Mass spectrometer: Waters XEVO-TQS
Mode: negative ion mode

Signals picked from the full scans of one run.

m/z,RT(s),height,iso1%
150.445,767,2.2e6,-
479.555,767,2.0e6,-
196.860,769,4.2e6,-
196.668,769,3.4e6,-
398.579,769,3.2e6,-
221.188,769,2.7e6,-
252.877,769,2.6e6,-
220.932,769,2.5e6,-
397.234,769,2.5e6,-
339.301,772,3.9e6,-
297.050,772,2.5e6,-
452.158,772,2.3e6,-
220.996,772,2.1e6,-
292.825,772,2.1e6,-
172.532,775,8.0e6,-
177.142,775,3.5e6,-
339.109,775,3.2e6,-
293.017,775,3.1e6,-
199.037,775,2.6e6,-
292.761,775,2.6e6,-
221.124,775,2.6e6,-
296.858,775,2.5e6,-
325.537,775,2.2e6,-
297.114,775,2.1e6,-
256.718,775,2.0e6,-
156.591,777,3.9e6,-
325.345,777,3.5e6,-
176.822,777,3.2e6,-
198.653,777,3.1e6,-
284.118,777,2.9e6,-
196.540,777,2.8e6,-
380.847,777,2.5e6,-
396.850,777,2.0e6,-
352.808,777,2.0e6,-
198.781,777,1.9e6,-
232.519,777,1.9e6,-
298.778,777,1.6e6,-
172.788,780,8.2e6,-
154.670,780,4.8e6,-
196.604,780,3.9e6,-
